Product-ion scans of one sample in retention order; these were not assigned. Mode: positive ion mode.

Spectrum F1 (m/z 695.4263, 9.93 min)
{"mz": [205.136,227.104,251.144,265.061,278.139,288.198,308.187,313.274,339.154,340.214,381.314,391.259,392.260,392.315,410.269,523.467,526.233,551.333,551.500,552.506,575.498,633.477,654.418,677.460,681.637,693.111,693.457,695.426], "height": [1,1,2,1,2,1,2,2,1,2,1,2,1,2,2,2,2,3,37,14,4,2,1,3,2,2,4,100]}

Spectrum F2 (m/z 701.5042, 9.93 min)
{"mz": [225.074,227.018,239.235,240.923,249.108,262.112,266.138,267.081,277.114,291.152,300.243,313.138,346.213,355.063,359.078,371.145,376.165,459.262,487.318,495.669,546.427,589.390,603.580,698.440,698.954,699.442,699.517,701.506], "height": [3,4,6,5,3,5,3,5,3,4,5,3,4,7,3,4,3,4,6,4,5,9,4,6,4,12,4,100]}

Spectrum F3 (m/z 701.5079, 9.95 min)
{"mz": [223.063,238.095,239.128,265.148,265.273,281.187,284.277,293.060,294.133,299.065,339.292,364.895,371.096,403.258,406.198,459.318,460.323,482.273,487.320,531.313,563.509,589.380,591.392,698.461,699.450,699.559,699.614,701.507], "height": [3,3,2,2,3,4,3,3,3,4,2,3,3,3,3,8,4,4,3,2,4,14,3,3,11,3,3,100]}

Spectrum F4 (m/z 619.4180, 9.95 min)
{"mz": [185.129,190.157,223.092,226.139,241.100,261.258,297.286,298.287,337.105,356.232,357.199,357.356,361.348,374.191,395.158,398.967,417.243,450.241,465.239,475.256,507.293,509.302,538.431,557.209,560.436,561.396,616.457,619.413], "height": [8,8,7,12,6,10,9,7,8,8,7,7,6,7,9,6,7,6,6,6,26,13,7,6,7,8,10,100]}

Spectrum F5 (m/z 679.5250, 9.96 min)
{"mz": [205.128,279.133,297.135,297.153,307.193,308.208,312.324,353.198,391.260,392.265,409.270,437.335,453.217,454.222,465.329,466.330,483.340,493.388,521.390,522.407,537.484,565.326,567.420,568.399,595.469,677.402,677.472,679.526], "height": [8,19,8,8,12,12,8,14,100,37,30,19,8,12,18,9,11,9,40,11,9,11,8,8,25,9,14,28]}

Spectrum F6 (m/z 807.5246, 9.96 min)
{"mz": [284.128,293.098,311.118,313.279,328.214,335.321,344.144,367.173,369.169,374.225,385.188,477.224,504.457,536.297,563.378,605.398,691.469,692.507,695.387,745.499,747.482,748.488,748.514,803.556,803.844,804.550,805.502,807.522], "height": [6,10,17,6,6,6,6,13,7,6,6,6,6,7,7,6,6,6,6,6,6,9,9,7,6,7,22,100]}

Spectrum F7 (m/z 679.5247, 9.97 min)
{"mz": [206.119,207.220,251.042,279.134,283.270,335.198,336.195,353.209,363.267,367.231,381.269,391.261,392.259,409.263,465.335,466.326,483.343,484.353,521.393,537.490,551.321,565.339,567.395,595.467,596.467,619.642,677.477,679.518], "height": [13,11,15,63,12,69,21,26,12,12,12,100,29,27,44,16,21,14,42,28,12,15,22,33,22,13,26,31]}

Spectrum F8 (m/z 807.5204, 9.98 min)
{"mz": [190.119,275.091,280.113,286.960,293.177,309.095,311.115,312.123,366.148,367.187,380.164,381.208,392.240,441.247,445.275,463.243,505.359,525.326,531.328,550.538,695.396,747.504,747.572,748.510,799.622,803.539,805.531,807.527], "height": [6,10,9,6,7,11,8,13,6,10,9,7,6,6,7,9,11,6,6,6,11,33,12,13,7,7,27,100]}

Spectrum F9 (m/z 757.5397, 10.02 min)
{"mz": [217.196,251.198,256.265,285.009,285.244,290.186,298.271,311.255,312.235,314.240,355.066,356.073,358.245,359.029,368.266,369.244,370.244,371.097,379.242,388.283,395.290,398.275,413.298,415.038,445.269,711.961,755.475,757.542], "height": [22,27,100,47,50,20,28,26,22,24,32,28,83,25,21,64,23,22,32,41,46,39,26,24,22,22,36,23]}

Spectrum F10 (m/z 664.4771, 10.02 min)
{"mz": [216.139,225.090,260.131,274.162,278.146,316.193,325.098,334.194,341.022,380.206,381.209,422.224,440.232,441.232,492.334,493.330,508.385,523.457,552.348,553.357,554.362,604.417,627.409,641.937,661.458,662.470,662.503,664.478], "height": [6,7,6,6,9,11,7,13,6,21,7,6,25,34,38,16,8,9,84,55,8,6,8,10,12,11,7,100]}

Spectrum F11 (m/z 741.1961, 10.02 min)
{"mz": [221.078,225.042,239.095,267.003,278.120,281.053,283.059,285.010,299.061,300.062,312.122,341.020,343.012,344.974,345.976,355.067,359.027,360.028,361.028,389.257,404.198,414.241,415.035,531.344,597.490,598.494,603.529,739.472], "height": [15,61,25,14,12,22,12,25,100,30,12,36,12,45,14,42,85,23,21,13,13,13,45,12,14,18,24,12]}

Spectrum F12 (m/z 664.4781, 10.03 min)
{"mz": [190.179,253.117,253.194,260.127,278.147,290.212,291.210,300.133,300.294,334.198,380.205,394.249,395.218,397.247,419.264,440.227,492.342,493.343,508.357,521.448,552.352,553.356,554.370,602.521,604.451,661.491,662.467,664.480], "height": [7,6,6,10,9,8,6,6,6,11,15,7,7,9,7,17,18,9,10,9,55,11,12,8,10,18,14,100]}

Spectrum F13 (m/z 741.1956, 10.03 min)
{"mz": [223.090,225.042,227.024,249.113,267.173,275.089,279.192,281.053,285.010,286.017,292.119,299.063,300.060,301.060,342.015,345.987,355.063,359.023,360.024,361.030,410.292,445.194,460.796,551.502,597.493,598.490,599.506,603.546], "height": [15,22,16,15,17,15,26,25,21,21,15,100,42,18,25,15,24,36,24,16,18,13,15,16,31,27,36,14]}

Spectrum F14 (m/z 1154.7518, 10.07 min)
{"mz": [220.105,221.115,259.179,384.822,415.164,439.186,619.286,623.451,635.287,637.374,675.352,691.352,691.421,693.370,729.539,731.415,745.282,746.287,746.328,747.415,749.441,801.335,804.349,857.414,858.409,895.506,896.514,913.461], "height": [14,27,36,20,15,12,20,15,22,13,14,23,11,18,11,15,100,15,17,16,12,32,12,19,24,12,14,32]}

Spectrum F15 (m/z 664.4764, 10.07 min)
{"mz": [216.139,234.147,260.125,263.153,278.139,290.210,318.205,334.200,374.273,380.212,396.237,438.241,440.229,441.231,492.330,495.258,496.258,508.367,550.375,551.349,552.355,553.353,554.355,604.449,622.463,662.495,662.652,664.476], "height": [4,5,7,4,16,6,4,5,4,7,10,4,18,5,11,7,5,4,12,5,74,18,7,4,4,39,5,100]}

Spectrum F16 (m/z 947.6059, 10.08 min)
{"mz": [173.133,209.204,259.165,262.185,409.190,410.215,429.180,449.172,485.234,539.237,541.312,542.319,574.328,598.368,605.188,615.258,651.343,653.440,654.451,887.574,888.593,889.590,893.554,944.647,945.645,945.726,945.823,947.604], "height": [4,4,4,4,4,4,9,4,3,12,12,5,3,4,4,5,4,9,6,7,8,4,9,8,11,5,4,100]}

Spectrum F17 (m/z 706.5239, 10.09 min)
{"mz": [177.087,237.143,278.137,279.227,280.161,288.118,306.129,307.134,324.142,334.126,352.142,370.150,392.285,400.236,418.257,419.270,436.267,438.278,439.298,482.275,483.272,548.392,550.410,576.385,594.396,595.401,596.407,706.526], "height": [4,3,3,4,3,6,12,5,6,6,4,12,5,3,11,4,8,4,4,16,5,3,3,7,65,17,10,100]}

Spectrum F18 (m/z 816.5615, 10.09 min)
{"mz": [237.112,281.105,283.117,285.124,290.171,305.096,323.133,325.115,335.174,339.253,342.171,362.167,363.166,381.180,388.179,399.200,399.231,466.800,535.261,565.377,700.467,754.513,756.534,757.571,761.514,814.532,815.028,816.559], "height": [9,5,28,8,5,10,5,5,8,5,5,14,5,5,5,5,5,5,5,5,5,5,15,7,7,41,14,100]}

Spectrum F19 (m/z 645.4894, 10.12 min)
{"mz": [177.089,190.123,193.119,194.118,209.151,237.140,245.115,265.177,286.144,309.201,332.217,337.234,338.237,344.224,354.264,378.227,388.228,397.294,406.231,425.322,469.350,470.340,490.344,497.384,536.361,642.506,643.506,643.545], "height": [100,7,58,9,24,8,10,45,7,53,9,43,9,6,7,33,7,11,7,6,27,6,7,9,7,6,16,6]}

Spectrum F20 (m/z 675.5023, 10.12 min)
{"mz": [177.087,178.098,191.106,233.139,245.102,265.176,275.193,279.134,282.286,288.021,309.223,325.208,335.199,335.291,337.230,338.237,363.265,391.256,397.293,448.181,465.337,483.339,521.395,562.390,567.403,575.500,595.474,672.705], "height": [42,27,13,17,14,92,13,27,13,19,12,18,25,15,62,24,14,100,20,14,50,13,13,14,13,27,47,16]}

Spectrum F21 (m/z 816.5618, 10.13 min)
{"mz": [219.097,237.108,263.094,265.108,281.108,283.115,293.170,307.125,316.154,321.122,336.180,343.134,344.167,360.140,362.160,363.159,378.150,379.167,391.285,436.229,528.319,704.436,756.542,757.546,761.513,814.536,815.031,816.560], "height": [2,2,2,6,4,15,8,2,3,2,2,4,2,2,6,3,2,3,2,2,3,2,11,3,3,17,6,100]}

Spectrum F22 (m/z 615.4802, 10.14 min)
{"mz": [177.087,178.090,191.108,193.120,194.121,195.064,197.083,222.130,223.062,234.177,235.163,237.142,249.147,265.179,309.204,310.207,323.212,325.240,337.233,337.285,338.233,469.352,470.350,471.349,497.386,498.384,612.354,613.549], "height": [100,11,2,73,5,3,9,3,5,3,3,2,3,6,33,3,3,3,40,2,11,36,8,4,12,6,2,4]}

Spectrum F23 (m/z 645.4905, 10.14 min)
{"mz": [177.089,177.126,190.121,193.120,194.119,245.116,258.147,265.178,266.193,286.145,304.153,309.201,310.206,314.159,322.170,332.222,337.234,338.238,339.239,350.156,360.212,378.225,397.297,406.226,425.334,469.348,490.348,643.500], "height": [100,6,7,51,11,6,8,52,11,37,15,31,9,6,6,10,32,16,6,10,19,35,11,16,8,19,14,12]}

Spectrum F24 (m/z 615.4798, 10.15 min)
{"mz": [177.088,178.093,179.067,193.053,193.120,194.124,195.063,209.150,222.046,223.057,225.077,227.091,237.143,241.074,265.181,266.181,309.200,310.204,325.227,337.235,338.235,353.267,381.271,449.399,469.347,470.347,497.380,498.384], "height": [100,8,3,3,56,5,3,3,3,5,4,3,4,9,4,5,34,7,4,52,15,4,3,2,33,11,5,6]}

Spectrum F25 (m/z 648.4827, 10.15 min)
{"mz": [177.086,178.084,188.106,190.121,193.118,227.108,245.116,265.178,286.144,287.143,304.155,309.228,322.169,323.169,332.222,337.235,350.160,360.221,378.229,379.231,406.223,434.283,462.289,469.359,490.352,536.367,646.248,648.475], "height": [60,12,14,26,56,13,17,22,74,15,78,12,28,16,17,22,33,15,100,28,62,23,14,21,14,18,14,26]}

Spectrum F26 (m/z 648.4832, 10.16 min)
{"mz": [177.091,190.122,193.118,226.121,245.117,276.163,286.143,287.149,288.149,304.152,305.157,322.166,323.172,332.221,337.237,350.161,351.168,360.216,378.228,379.231,406.223,407.219,434.289,490.345,491.353,536.354,646.256,648.479], "height": [12,27,9,8,25,15,100,16,7,31,8,28,8,14,11,16,7,17,96,27,49,10,8,8,9,8,12,16]}

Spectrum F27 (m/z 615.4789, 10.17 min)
{"mz": [177.089,188.019,190.822,191.111,193.120,195.067,197.079,198.089,211.087,223.060,239.059,241.072,242.075,253.116,283.194,297.124,309.201,310.209,328.219,337.235,338.236,469.355,470.339,497.383,533.167,560.266,613.353,613.463], "height": [100,6,7,6,42,20,21,7,6,13,8,25,12,6,8,9,40,9,7,42,20,10,9,10,6,6,10,7]}

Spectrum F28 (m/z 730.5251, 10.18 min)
{"mz": [195.099,196.116,221.043,221.119,236.139,237.075,238.080,239.093,240.095,241.096,247.159,255.079,257.098,280.097,281.111,319.216,337.167,368.404,369.229,406.256,417.292,462.842,618.396,621.440,728.447,728.507,728.715,730.521], "height": [2,3,4,2,3,8,4,17,4,2,3,3,7,3,3,5,2,3,3,3,2,4,12,2,3,12,4,100]}

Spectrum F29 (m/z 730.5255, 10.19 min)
{"mz": [195.101,226.169,228.087,237.075,239.093,256.099,257.100,258.108,279.083,281.099,291.139,297.096,319.227,320.232,322.209,336.141,369.234,422.338,589.523,616.379,618.401,619.396,619.439,620.399,674.448,728.509,728.570,730.523], "height": [3,2,2,8,13,2,6,4,4,2,2,5,3,5,2,2,3,2,3,3,7,4,2,2,5,14,2,100]}

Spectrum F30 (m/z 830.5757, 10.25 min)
{"mz": [216.097,246.092,270.127,279.123,289.174,295.116,296.121,297.138,306.167,316.164,334.165,335.166,339.113,339.148,349.247,353.184,471.281,573.321,658.430,708.561,718.462,768.528,770.552,771.574,773.504,827.974,828.566,830.575], "height": [1,1,1,1,1,4,1,3,2,2,12,6,2,2,1,1,1,1,1,1,2,4,6,3,1,1,11,100]}

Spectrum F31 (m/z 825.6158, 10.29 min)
{"mz": [260.172,286.145,288.160,289.174,295.118,298.139,306.170,316.154,332.149,333.154,334.166,335.168,348.149,350.187,352.176,353.178,365.194,370.186,477.326,478.321,480.334,481.334,486.355,768.537,770.548,821.512,822.032,823.576], "height": [6,5,7,5,12,7,19,21,21,6,100,28,4,4,53,13,4,5,11,5,11,11,13,11,13,4,6,6]}

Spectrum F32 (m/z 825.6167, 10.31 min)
{"mz": [242.152,243.136,245.149,260.161,262.150,270.149,286.142,288.158,289.161,295.114,298.146,306.171,307.178,308.178,316.153,332.152,334.165,335.168,350.158,352.175,353.182,361.211,480.331,481.332,486.352,498.344,768.549,770.544], "height": [6,6,3,5,4,5,5,11,8,4,4,26,3,5,21,8,100,23,9,72,18,4,18,6,3,5,6,7]}

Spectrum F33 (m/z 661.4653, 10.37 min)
{"mz": [221.100,234.150,245.134,252.206,266.283,289.136,295.195,297.207,298.212,308.157,312.251,315.234,377.216,407.367,477.303,478.321,489.320,490.317,491.326,495.271,504.378,541.412,549.340,601.446,603.455,659.436,659.653,661.468], "height": [4,7,6,6,4,5,4,13,6,11,4,4,5,5,5,9,7,4,7,9,5,5,4,5,12,8,4,100]}

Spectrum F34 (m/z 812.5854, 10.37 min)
{"mz": [254.110,263.098,302.145,308.154,309.272,314.133,334.163,338.151,365.239,366.223,394.222,408.953,427.253,468.301,506.246,510.300,538.373,538.540,557.431,580.432,640.439,641.457,647.464,648.478,661.465,692.468,752.556,753.568], "height": [20,19,20,17,17,32,100,21,17,33,31,16,22,22,18,23,68,17,20,17,18,23,25,22,19,16,45,58]}

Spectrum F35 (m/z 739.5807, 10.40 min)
{"mz": [216.135,217.120,217.137,234.149,242.118,244.132,245.139,251.089,260.122,262.142,263.147,272.130,275.093,280.153,288.127,290.137,291.148,306.133,308.149,309.153,310.155,326.158,327.160,630.392,682.501,684.518,737.475,737.647], "height": [8,2,2,3,3,7,2,3,3,9,2,2,2,7,2,16,2,5,100,16,3,5,2,2,4,6,7,2]}

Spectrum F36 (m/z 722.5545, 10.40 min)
{"mz": [216.134,221.119,232.132,234.147,244.136,245.133,248.127,250.144,250.184,251.089,251.152,262.144,276.125,280.157,288.122,290.137,294.124,308.150,309.155,319.127,326.160,340.212,435.342,452.333,499.284,607.325,719.409,720.447], "height": [12,6,8,21,18,9,10,40,7,15,6,38,7,11,12,40,8,100,23,7,8,8,6,19,15,6,7,9]}

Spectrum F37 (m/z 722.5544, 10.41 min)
{"mz": [173.137,174.125,210.021,216.139,220.210,234.151,244.135,245.128,248.127,250.145,251.090,260.154,262.145,264.164,274.141,280.161,281.151,288.122,290.143,294.212,299.267,306.133,308.149,309.155,326.164,358.218,452.337,505.330], "height": [5,10,6,34,6,13,33,8,9,14,19,5,36,5,5,8,7,10,39,5,5,12,100,24,13,5,15,5]}

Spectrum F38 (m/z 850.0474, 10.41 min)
{"mz": [207.140,217.112,253.124,283.262,309.281,315.127,355.080,357.072,360.222,371.102,381.324,387.345,520.949,533.204,584.471,599.757,608.424,675.992,681.518,787.544,789.560,796.718,808.001,809.005,846.586,846.642,847.550,847.660], "height": [5,4,5,4,8,4,11,5,4,8,5,6,5,4,6,5,5,5,7,5,5,5,100,25,4,10,13,9]}

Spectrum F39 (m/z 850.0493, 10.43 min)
{"mz": [195.127,237.115,239.094,285.028,299.061,308.146,309.128,355.071,356.073,357.058,377.188,389.211,401.243,411.372,429.083,431.078,445.119,450.216,519.331,525.361,789.548,807.998,809.008,810.022,846.658,847.553,847.595,847.648], "height": [5,4,7,4,10,7,6,36,12,4,5,4,4,4,15,5,6,4,4,4,4,100,19,7,6,8,6,4]}

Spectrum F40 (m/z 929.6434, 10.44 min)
{"mz": [217.106,232.199,268.260,282.277,283.298,309.280,319.260,345.225,377.332,430.206,481.380,522.314,549.477,550.493,582.288,675.490,762.497,847.635,848.630,849.642,869.614,870.619,871.617,925.633,925.816,926.056,927.741,929.644], "height": [4,5,6,14,4,5,7,5,5,4,4,4,12,5,6,5,6,17,8,4,30,22,8,5,5,5,6,100]}

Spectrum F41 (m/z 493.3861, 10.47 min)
{"mz": [177.093,224.139,232.023,251.043,252.040,259.017,268.874,269.136,270.135,344.089,381.261,381.406,381.449,382.264,383.265,401.182,416.822,467.089,491.293,491.425,493.385], "height": [3,2,1,2,3,3,2,38,5,1,100,4,3,24,5,2,4,2,3,2,67]}

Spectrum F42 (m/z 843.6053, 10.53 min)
{"mz": [183.177,206.162,284.266,319.090,321.093,323.158,339.116,391.200,391.288,432.214,537.444,547.403,557.470,607.523,649.469,658.503,672.462,676.452,761.608,762.612,763.608,783.586,783.991,784.588,785.600,786.625,840.687,843.603], "height": [7,8,6,12,8,8,7,7,9,11,7,7,6,8,9,9,9,7,30,13,9,54,6,28,7,7,9,100]}

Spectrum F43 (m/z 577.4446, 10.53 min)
{"mz": [189.164,203.130,223.164,234.162,235.166,251.166,253.182,268.959,271.185,293.210,296.290,327.084,328.088,353.169,376.351,403.276,405.296,453.216,465.316,515.397,516.401,516.523,517.139,517.424,525.375,559.417,575.444,577.446], "height": [25,16,15,12,18,14,30,16,14,14,20,54,31,16,15,20,19,18,32,34,16,12,12,30,11,10,34,100]}

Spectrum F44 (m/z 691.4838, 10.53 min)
{"mz": [191.177,274.107,283.271,319.298,327.082,339.173,355.337,439.202,440.199,453.219,454.224,455.221,551.499,559.320,565.347,566.346,567.351,575.499,576.494,577.519,579.361,580.359,615.402,616.405,617.497,689.441,689.667,691.481], "height": [13,10,17,13,29,15,11,16,23,25,20,11,36,19,70,33,20,22,11,19,40,16,17,12,11,15,12,100]}

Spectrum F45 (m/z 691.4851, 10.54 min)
{"mz": [171.106,251.048,327.074,328.079,362.195,424.140,435.250,439.201,440.200,453.221,454.222,524.336,547.469,548.492,551.349,551.501,552.491,552.524,565.341,566.348,575.511,578.524,579.359,580.362,593.385,651.486,688.624,691.485], "height": [9,9,56,26,11,8,11,23,13,28,14,8,10,8,8,26,13,15,65,29,11,10,24,25,12,8,11,100]}

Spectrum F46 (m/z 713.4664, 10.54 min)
{"mz": [207.121,225.091,251.117,273.016,279.122,306.193,314.296,317.188,337.288,345.177,376.298,433.337,453.342,475.246,523.469,524.487,543.481,566.334,567.346,573.481,580.272,635.488,658.508,692.497,693.490,698.191,710.644,713.466], "height": [5,3,7,4,4,6,3,9,4,4,5,4,4,4,11,4,4,6,7,7,5,4,9,7,17,4,7,100]}

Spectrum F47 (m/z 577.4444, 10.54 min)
{"mz": [189.162,193.120,217.160,247.200,251.169,269.176,296.296,297.303,303.231,306.243,310.309,327.076,394.049,402.269,405.292,453.225,464.297,465.263,465.315,515.404,517.425,519.413,552.989,569.983,575.353,575.444,575.527,577.440], "height": [9,10,16,10,21,15,25,10,10,9,12,28,10,16,11,32,8,8,14,15,21,10,11,15,9,23,11,100]}

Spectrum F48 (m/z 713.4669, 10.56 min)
{"mz": [190.169,199.154,226.083,257.241,291.221,307.115,312.323,321.175,331.139,377.122,389.247,392.020,447.213,471.170,484.308,523.475,555.362,566.391,567.351,581.372,595.510,631.487,671.445,692.499,693.513,710.540,711.598,713.463], "height": [3,5,3,3,3,3,5,4,5,4,3,3,4,4,4,9,4,3,10,6,3,3,7,6,4,5,5,100]}

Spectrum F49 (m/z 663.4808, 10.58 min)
{"mz": [195.004,231.135,269.105,281.267,290.170,295.186,308.146,309.141,312.207,313.048,324.332,495.261,506.382,519.327,549.333,550.387,551.319,551.354,552.366,553.359,603.455,627.366,646.604,660.506,660.611,661.465,661.559,663.482], "height": [7,8,9,8,7,7,8,7,8,7,7,11,15,8,11,8,8,16,14,7,7,7,7,12,7,36,9,100]}

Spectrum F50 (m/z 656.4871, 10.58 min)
{"mz": [179.037,192.135,211.082,217.106,223.060,225.090,227.092,237.137,241.112,246.128,251.206,264.120,265.122,282.131,301.113,352.253,371.048,398.334,408.314,432.229,434.255,461.968,477.265,544.360,545.368,546.380,621.406,656.484], "height": [4,4,4,3,4,3,4,3,4,4,3,18,9,11,3,5,4,3,4,8,7,4,4,15,6,28,6,100]}

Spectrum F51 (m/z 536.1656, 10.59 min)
{"mz": [204.147,211.112,225.049,227.025,265.020,268.973,281.050,282.051,282.280,283.026,283.053,284.030,299.062,300.063,300.100,301.057,302.056,326.967,328.956,342.023,344.973,355.066,359.025,360.041,398.996,415.035,416.032,417.037], "height": [5,7,8,13,7,6,39,17,39,7,6,6,100,42,6,18,5,8,5,6,25,5,16,5,7,10,12,5]}

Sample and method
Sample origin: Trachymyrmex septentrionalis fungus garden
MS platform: maXis
Sample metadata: method: C18 reversed phase, ESI, maXis Q-TOF; material: fungus garden; extract: dichloromethane/methanol
Data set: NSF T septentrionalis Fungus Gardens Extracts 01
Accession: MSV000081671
